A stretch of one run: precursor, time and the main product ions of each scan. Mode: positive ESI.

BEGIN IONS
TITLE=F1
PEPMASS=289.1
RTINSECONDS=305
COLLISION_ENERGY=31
100.1 3
118.2 11
144.3 12
145.1 14
216.4 5
217.2 3
226.1 3
242.0 3
243.1 11
245.0 4
246.1 5
253.2 3
256.0 5
257.0 16
261.1 5
270.2 100
271.2 41
275.0 4
END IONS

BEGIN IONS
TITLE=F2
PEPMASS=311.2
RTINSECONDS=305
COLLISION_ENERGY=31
167.1 30
219.1 9
236.3 8
264.7 9
265.6 10
267.1 13
268.4 11
274.8 11
278.2 53
279.0 43
280.1 11
281.1 9
283.1 15
292.2 17
293.2 86
295.4 9
302.2 11
311.3 100
END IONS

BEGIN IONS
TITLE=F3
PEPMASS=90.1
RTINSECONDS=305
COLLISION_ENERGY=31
57.3 4
58.3 2
59.9 2
61.5 22
62.1 35
72.1 100
73.1 4
75.6 2
END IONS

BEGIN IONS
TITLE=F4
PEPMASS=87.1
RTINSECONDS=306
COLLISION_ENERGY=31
55.1 100
57.2 9
58.9 2
69.2 69
87.2 2
END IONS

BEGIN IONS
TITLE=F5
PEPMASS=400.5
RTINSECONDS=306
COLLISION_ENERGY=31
123.2 3
144.2 4
213.1 2
238.5 4
239.2 24
240.2 4
257.2 5
283.1 2
341.3 100
342.2 17
367.3 4
369.3 2
381.3 5
382.4 4
383.3 5
END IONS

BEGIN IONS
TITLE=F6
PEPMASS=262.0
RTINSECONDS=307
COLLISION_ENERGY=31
191.1 15
201.1 19
205.1 25
215.1 30
216.0 12
217.1 26
218.1 13
219.1 28
229.0 84
230.1 40
233.0 44
234.1 14
243.1 100
244.2 33
245.1 20
247.0 13
248.1 17
262.3 31
END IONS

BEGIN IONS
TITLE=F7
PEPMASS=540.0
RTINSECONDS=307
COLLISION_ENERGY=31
281.8 22
283.2 25
373.1 26
465.4 22
466.3 24
488.0 22
493.1 44
495.4 27
504.1 33
506.2 28
507.3 100
509.1 67
510.2 26
521.1 83
521.7 91
522.8 71
523.7 39
527.0 28
END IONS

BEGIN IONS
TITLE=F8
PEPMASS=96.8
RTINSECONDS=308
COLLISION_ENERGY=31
55.2 83
67.1 7
69.0 100
79.3 10
END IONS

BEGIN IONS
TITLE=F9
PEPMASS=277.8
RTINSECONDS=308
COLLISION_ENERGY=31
161.2 8
201.1 66
202.2 9
217.3 11
219.1 53
220.2 10
221.2 10
231.1 13
235.0 59
236.2 10
241.2 52
245.0 22
246.0 10
247.1 7
249.0 13
259.2 100
260.1 29
261.2 8
END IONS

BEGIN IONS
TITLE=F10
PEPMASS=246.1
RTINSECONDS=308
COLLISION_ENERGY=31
84.2 3
156.1 11
185.1 4
199.0 17
200.0 10
201.1 7
203.0 10
213.0 10
214.1 6
215.0 6
217.2 9
218.1 3
219.2 3
227.1 24
228.4 52
229.1 100
231.1 4
237.6 6
END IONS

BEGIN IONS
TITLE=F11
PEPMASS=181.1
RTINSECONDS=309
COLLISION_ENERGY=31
132.3 6
133.2 67
134.1 100
135.1 22
149.1 4
161.0 3
162.0 5
163.1 8
END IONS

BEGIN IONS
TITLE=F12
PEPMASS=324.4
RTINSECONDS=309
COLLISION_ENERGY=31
100.1 37
113.1 12
220.2 5
221.2 10
235.3 5
239.3 5
244.2 7
258.2 5
261.3 5
262.3 8
277.3 4
280.2 10
286.2 7
287.3 20
288.3 20
305.3 28
306.3 100
307.3 14
END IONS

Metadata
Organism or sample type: Rattus norvegicus
Mass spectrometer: Thermo Q Exactive Orbitrap
This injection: material: brain tissue; method: positive mode, reversed phase C18-PFP; chromatography: Reversed phase; ACE Excel 2 C18-PFP (100 x 2.1mm, 2um)
Dataset: Cocaine administration and withdrawal
